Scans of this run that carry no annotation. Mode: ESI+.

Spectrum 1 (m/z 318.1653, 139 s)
abundant [over 33%] at m/z 318.1670.
less abundant [8 to 33%] at m/z 87.0445 118.0400 178.1174 316.1804.
low abundance [up to 8%] at m/z 89.0581 93.0630 119.0832 127.0385 133.0849 145.0517 146.0842 154.0920 168.1363 182.0542 182.0777 192.9974 221.1279 236.9745 237.0437 246.0907 252.1936 265.0977 270.0578 273.1530 274.2084 275.1196 316.2851.

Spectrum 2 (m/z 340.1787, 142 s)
abundant [over 33%] at m/z 340.1789.
less abundant [8 to 33%] at m/z 89.0584.
low abundance [up to 8%] at m/z 80.0524 90.0594 97.0258 102.0689 123.0818 131.0669 133.0873 148.0745 151.0599 151.0745 164.1093 166.0973 170.0020 175.0960 177.1036 185.0094 259.0771 259.9966 298.9000 304.6692 321.1474 335.4032 338.1120 338.1724 338.3376 338.6621.

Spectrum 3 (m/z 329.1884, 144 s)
abundant [over 33%] at m/z 89.0576 107.0724 123.1147 134.0883 134.1075 141.0855 142.9166 156.0641 164.9870 166.0766 167.0107 170.1199 183.0889 185.9955 188.0124 188.1080 192.0523 205.9461 221.1412 255.0159 259.0561 270.1578 280.0793 284.0687 287.1664 310.1001 317.1061 327.2140.

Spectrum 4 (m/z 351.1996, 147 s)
abundant [over 33%] at m/z 89.0601 133.0854 349.1812.
less abundant [8 to 33%] at m/z 81.0715 95.0844 110.0728 133.0288 134.0913 138.0584 144.0757 145.1019 164.0714 166.0914 177.1132 180.0815 182.0830 201.1160 205.0350 210.1268 221.0637 237.1544 239.1449 241.0940 250.9581 271.1222 289.1791 304.2032 332.1722.

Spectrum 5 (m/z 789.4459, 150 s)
abundant [over 33%] at m/z 789.4456.
low abundance [up to 8%] at m/z 79.0569 81.0328 89.0611 131.0906 133.0750 183.1012 209.1362 230.1077 255.0534 283.1745 303.1024 303.1467 323.0961 353.1272 380.2058 381.1837 405.1753 437.2376 472.1309 504.2555 525.2959 583.2833 643.0162 669.3365 711.2292 785.4907 787.4402.

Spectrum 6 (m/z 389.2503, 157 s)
abundant [over 33%] at m/z 389.2499.
less abundant [8 to 33%] at m/z 387.2365.
low abundance [up to 8%] at m/z 89.0593 112.0720 124.0818 133.0885 167.0388 174.1841 177.0546 179.0779 188.1056 197.0619 218.0958 240.0763 267.0989 268.0717 269.0787 283.0940 297.1129 311.0898 312.0996 325.1056 331.2141 343.1085 353.0959 370.1634 371.1198 387.1220.

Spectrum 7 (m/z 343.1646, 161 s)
abundant [over 33%] at m/z 343.1687.
less abundant [8 to 33%] at m/z 137.0556 163.0271 341.1573 341.1795.
low abundance [up to 8%] at m/z 83.0846 99.0938 101.0177 108.0486 128.0612 147.0420 155.1554 163.0755 176.0600 177.1123 184.9508 188.0645 212.0926 231.0833 239.1050 240.1372 261.1819 269.9793 285.2192 291.1772 295.9810 308.2158 333.0973.

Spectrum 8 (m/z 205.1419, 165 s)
abundant [over 33%] at m/z 87.0431.
less abundant [8 to 33%] at m/z 101.0955 178.1197 188.0820.

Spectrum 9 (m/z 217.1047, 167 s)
abundant [over 33%] at m/z 217.1045.
less abundant [8 to 33%] at m/z 199.1887.
low abundance [up to 8%] at m/z 100.0734 119.0821 165.9974 175.0788 179.7958.

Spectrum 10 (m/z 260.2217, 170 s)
abundant [over 33%] at m/z 260.2192.
less abundant [8 to 33%] at m/z 87.0424 88.0782 93.0666 102.0925 115.0538 146.0836 184.1080 188.9630 194.0915 200.2034 240.1977 244.1335.
low abundance [up to 8%] at m/z 230.9305.

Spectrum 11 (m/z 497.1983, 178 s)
abundant [over 33%] at m/z 497.1988.
less abundant [8 to 33%] at m/z 107.0863 131.0819 377.1556 437.1829.
low abundance [up to 8%] at m/z 80.0560 87.0405 89.0573 117.0682 121.0661 124.0789 133.0989 149.1040 153.1289 175.1376 181.0549 193.1219 201.1732 223.1479 235.1183 335.1478 378.2217 398.2350 433.2051 438.1780 494.2449 495.1989 495.6046.

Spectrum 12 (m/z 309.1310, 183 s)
abundant [over 33%] at m/z 109.0659 249.1076 309.1332.
less abundant [8 to 33%] at m/z 78.0362 80.9444 103.0378 132.0792 133.0658 152.1514 179.0838 195.0806 213.1575 233.1843 243.0465 248.1221 249.0105 251.1254 252.1237 252.1641 257.0845 262.0862 265.1003 269.1081 271.2032 285.0712 289.0813 303.7198 307.1723.

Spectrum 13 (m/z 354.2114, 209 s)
abundant [over 33%] at m/z 331.1932.
less abundant [8 to 33%] at m/z 85.0998 91.0541 98.9870 187.0334 313.1804 332.1956.
low abundance [up to 8%] at m/z 79.0523 93.0708 131.0878 132.0777 157.0863 185.0291 193.1620 202.2123 207.1388 212.0795 215.0564 239.1275 254.2502 259.2112 260.9934 296.1770 297.3254 311.8598 315.3817 331.1578 349.2014.

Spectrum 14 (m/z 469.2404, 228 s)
abundant [over 33%] at m/z 469.2397.
less abundant [8 to 33%] at m/z 81.0701 122.1056 123.1164 133.0854 179.9797 325.1316 345.1816 409.2232 459.4186.
low abundance [up to 8%] at m/z 85.1009 95.0838 117.0936 131.0816 170.1438 176.9984 207.0453 208.9921 219.1123 231.2150 291.1908 315.6864 389.2536 397.3226 412.2248 421.2969 422.6674 467.2762.

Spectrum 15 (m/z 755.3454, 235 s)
abundant [over 33%] at m/z 753.4985 755.3483.
less abundant [8 to 33%] at m/z 253.1946 753.3676.
low abundance [up to 8%] at m/z 95.0847 105.0693 129.0704 131.0863 143.0850 145.0993 155.0869 159.1180 455.2437 573.3063 575.2754 633.3377 635.3006 695.3326.

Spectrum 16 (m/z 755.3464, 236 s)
abundant [over 33%] at m/z 753.4977 755.3483.
less abundant [8 to 33%] at m/z 253.1973 753.3685.
low abundance [up to 8%] at m/z 117.0670 119.0849 133.1006 143.0846 145.1010 171.1177 183.1153 395.2176 455.2402 513.2880 515.2638 575.2877 635.3049 695.3267.

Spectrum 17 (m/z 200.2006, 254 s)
abundant [over 33%] at m/z 200.2022.
less abundant [8 to 33%] at m/z 114.9701 123.1105 176.9704.
low abundance [up to 8%] at m/z 116.9484 126.0519 184.1096.

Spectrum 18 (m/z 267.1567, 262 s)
abundant [over 33%] at m/z 267.1593.
less abundant [8 to 33%] at m/z 95.0492 98.9817 207.0173 244.8838.
low abundance [up to 8%] at m/z 97.0970.

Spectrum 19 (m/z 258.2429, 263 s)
abundant [over 33%] at m/z 230.2483 258.2432.
less abundant [8 to 33%] at m/z 240.2335.
low abundance [up to 8%] at m/z 85.1025 90.0534 212.2367 231.2522.

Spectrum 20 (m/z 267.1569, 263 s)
abundant [over 33%] at m/z 267.1541.
less abundant [8 to 33%] at m/z 81.0755 133.0626 166.0959 167.9361 170.9927 182.9254 192.1162.
low abundance [up to 8%] at m/z 125.0954 228.9268 265.1544.

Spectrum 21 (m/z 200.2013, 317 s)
abundant [over 33%] at m/z 200.2030.
less abundant [8 to 33%] at m/z 83.0831 84.0810 96.9373 114.9504 167.9715 182.1892.
low abundance [up to 8%] at m/z 102.0863 156.1646.

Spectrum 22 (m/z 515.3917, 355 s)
abundant [over 33%] at m/z 513.3395 515.3929.
less abundant [8 to 33%] at m/z 275.1104.
low abundance [up to 8%] at m/z 311.2933.

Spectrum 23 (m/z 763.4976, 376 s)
abundant [over 33%] at m/z 761.5037 763.4993.
low abundance [up to 8%] at m/z 117.0906 311.2932 703.4951.

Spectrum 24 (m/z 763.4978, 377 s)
abundant [over 33%] at m/z 761.5027 763.4965.
low abundance [up to 8%] at m/z 156.0995 184.0737 363.1636 703.4927.

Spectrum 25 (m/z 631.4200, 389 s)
abundant [over 33%] at m/z 629.4224 631.4186.
low abundance [up to 8%] at m/z 87.0436 109.1041 311.2945 363.1750 372.2364 568.4231 571.4139.

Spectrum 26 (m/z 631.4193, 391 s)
abundant [over 33%] at m/z 629.4238 631.4196.
low abundance [up to 8%] at m/z 121.1053 149.1330 156.1016 287.1434.

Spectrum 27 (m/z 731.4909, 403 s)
abundant [over 33%] at m/z 731.4921.
low abundance [up to 8%] at m/z 85.0317 87.0442 93.0705 109.1005 110.1094 117.0684 117.0899 119.0862 121.1034 131.0883 149.1307 157.1038 161.1354 167.1078 214.1544 277.1664 312.3027 357.2813 368.3155 369.3527 373.3522 429.3743 449.8960 493.4043 549.9283 657.4525 728.5527.

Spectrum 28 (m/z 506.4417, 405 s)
abundant [over 33%] at m/z 311.2952.
less abundant [8 to 33%] at m/z 283.2650 312.2975.
low abundance [up to 8%] at m/z 89.0608 109.1049 133.0862 195.1265 284.2681 313.3070.

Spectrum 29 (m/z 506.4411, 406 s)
abundant [over 33%] at m/z 311.2935.
less abundant [8 to 33%] at m/z 312.2968 506.4477.
low abundance [up to 8%] at m/z 146.1095 177.1131 247.2393 283.2595 358.9780 390.3412 461.3848.

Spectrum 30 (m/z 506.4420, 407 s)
abundant [over 33%] at m/z 311.2956.
less abundant [8 to 33%] at m/z 83.0856 283.2653 312.2983 506.4432.
low abundance [up to 8%] at m/z 85.0730 89.0583 95.0841 97.1045 121.0873 135.1191 161.1338 222.0948 260.2161 295.2747 311.1223 325.1607 447.3496 461.3762.

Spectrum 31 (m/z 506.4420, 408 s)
abundant [over 33%] at m/z 311.2941.
less abundant [8 to 33%] at m/z 283.2649 312.2987 461.3814 506.4391.
low abundance [up to 8%] at m/z 95.0815 121.0991 123.0646 123.1135 125.0959 125.1304 170.0772 178.0580 179.1768 186.1159 195.1152 198.1288 257.2214 261.2567 280.9561 290.9710 312.9385 352.2134 368.1997 377.1152 487.1920 502.5393 503.2952.

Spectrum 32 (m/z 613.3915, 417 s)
abundant [over 33%] at m/z 613.3937.
less abundant [8 to 33%] at m/z 541.3706 542.3722.
low abundance [up to 8%] at m/z 119.0906 135.1198 143.0741 183.1216 257.1021 275.1076 281.2335 283.2546 311.2986 312.2920 313.3027 314.2413 319.3037 329.1229 351.2275 371.3704 373.3709 394.7688 395.9842 483.3798 527.1586 567.3812 610.4254 611.4403 611.5262.

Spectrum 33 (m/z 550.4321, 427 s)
abundant [over 33%] at m/z 311.2935.
less abundant [8 to 33%] at m/z 312.2984.

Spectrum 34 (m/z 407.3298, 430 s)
abundant [over 33%] at m/z 98.9839.
less abundant [8 to 33%] at m/z 116.9974 182.0447 294.1723 405.3231.
low abundance [up to 8%] at m/z 97.9511 122.0973 175.0827 255.2348.

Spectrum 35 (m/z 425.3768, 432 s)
abundant [over 33%] at m/z 81.0700 84.0864 93.0682 95.0851 105.0690 107.0838 109.1050 119.0862 121.1031 123.1144 131.0857 133.1026 135.1163 137.1349 160.1351 161.1291 177.1584 183.1180 191.1833 195.1803 205.1979 231.2216 273.2301 285.2519 407.3556 423.3641 425.3777.
less abundant [8 to 33%] at m/z 86.0950.

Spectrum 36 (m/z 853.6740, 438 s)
abundant [over 33%] at m/z 853.6736.
low abundance [up to 8%] at m/z 87.0465 93.0678 117.0903 121.0994 131.0865 135.1179 137.1361 159.0814 233.1763 248.9113 283.2628 284.2668 311.2947 312.2990 313.2954 378.2418 808.0021 809.0041 810.0168 849.5654 849.7275 850.0504 850.5616 850.6733 850.7244 851.5839 851.7195.

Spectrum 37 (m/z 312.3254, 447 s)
abundant [over 33%] at m/z 312.3253.
less abundant [8 to 33%] at m/z 230.1424.
low abundance [up to 8%] at m/z 130.1197 145.1013 156.0938 165.1277 264.7196.

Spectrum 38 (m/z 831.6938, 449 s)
abundant [over 33%] at m/z 283.2628 311.2939.
less abundant [8 to 33%] at m/z 284.2676 312.2986.

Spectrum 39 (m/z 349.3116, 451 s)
abundant [over 33%] at m/z 349.3121.
less abundant [8 to 33%] at m/z 81.0691 99.1182 111.0451 128.0675 133.0780 161.0993 199.1723 209.1303 215.1417 227.1918 347.1523 347.1721.
low abundance [up to 8%] at m/z 179.0872.

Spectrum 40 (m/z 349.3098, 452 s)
abundant [over 33%] at m/z 349.3098.
less abundant [8 to 33%] at m/z 98.0578 111.0459 124.0531 173.1336 268.0755 347.2567.
low abundance [up to 8%] at m/z 206.1051 293.1470 347.0200.

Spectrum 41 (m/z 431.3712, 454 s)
abundant [over 33%] at m/z 98.9841 311.2939.
less abundant [8 to 33%] at m/z 164.0828 191.1071 429.3719.
low abundance [up to 8%] at m/z 136.0855 151.0719 165.0853 189.0899 312.3024.

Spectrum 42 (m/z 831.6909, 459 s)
abundant [over 33%] at m/z 283.2628 311.2942.
less abundant [8 to 33%] at m/z 284.2661 312.2978.

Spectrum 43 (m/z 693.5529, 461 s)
abundant [over 33%] at m/z 367.3560.
less abundant [8 to 33%] at m/z 368.3598 552.5363 693.5605.
low abundance [up to 8%] at m/z 89.0606 133.0856 177.1133 553.5370.

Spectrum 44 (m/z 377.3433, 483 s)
abundant [over 33%] at m/z 377.3409.
less abundant [8 to 33%] at m/z 85.1003.
low abundance [up to 8%] at m/z 83.0827 99.1135 111.0498 123.0435 133.0876 153.0684 165.0730 195.1528 213.1683 227.2031 261.2198 323.2803 357.3416.

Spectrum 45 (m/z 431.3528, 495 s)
abundant [over 33%] at m/z 98.9841 431.3518.
less abundant [8 to 33%] at m/z 116.9941 165.0914 167.0696 429.3748.
low abundance [up to 8%] at m/z 151.0754 193.0871 207.1025.

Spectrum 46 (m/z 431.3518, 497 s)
abundant [over 33%] at m/z 98.9837.
less abundant [8 to 33%] at m/z 165.0896 167.0702 429.3716 431.3521.
low abundance [up to 8%] at m/z 85.1009 116.9948 151.0759 191.1048 207.1015.

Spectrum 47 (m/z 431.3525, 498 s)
abundant [over 33%] at m/z 98.9842.
less abundant [8 to 33%] at m/z 116.9954 165.0907 429.3729 431.3501.
low abundance [up to 8%] at m/z 151.0743 167.0709 189.0875 191.1065.

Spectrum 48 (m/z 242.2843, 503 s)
abundant [over 33%] at m/z 242.2841.
less abundant [8 to 33%] at m/z 88.0782 175.1454.
low abundance [up to 8%] at m/z 239.5113.

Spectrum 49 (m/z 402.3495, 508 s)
abundant [over 33%] at m/z 137.0583 402.3482.
less abundant [8 to 33%] at m/z 136.0531 138.0649 177.0905.
low abundance [up to 8%] at m/z 83.0862 108.0598 109.0653 109.1006 110.0711 111.1111 123.0402 123.0788 135.0786 144.0549 149.0590 149.0968 150.0676 151.0699 159.0831 161.1085 162.0682 163.0755 178.0938 180.0929 191.1088 232.1860 385.3492.

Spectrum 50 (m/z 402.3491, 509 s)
abundant [over 33%] at m/z 137.0592 402.3488.
less abundant [8 to 33%] at m/z 136.0517 138.0651 177.0915.
low abundance [up to 8%] at m/z 97.1028 105.0718 109.0656 121.0654 123.0480 149.0612 150.0666 151.0768 162.0716 163.0770 164.0837 178.0948 191.1069 192.1114.

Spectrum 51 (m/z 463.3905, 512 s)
abundant [over 33%] at m/z 98.9837.
less abundant [8 to 33%] at m/z 116.9949 461.3772.
low abundance [up to 8%] at m/z 82.9063 97.0765 123.1204 224.1223 267.1820 295.1995 377.2912 460.4333 463.3925.

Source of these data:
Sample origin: Homo sapiens
Instrument: maXis
Preparation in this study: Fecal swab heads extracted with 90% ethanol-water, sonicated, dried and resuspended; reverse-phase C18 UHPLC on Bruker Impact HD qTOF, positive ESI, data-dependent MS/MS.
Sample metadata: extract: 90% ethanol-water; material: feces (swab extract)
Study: AMG Veg 500 09222016
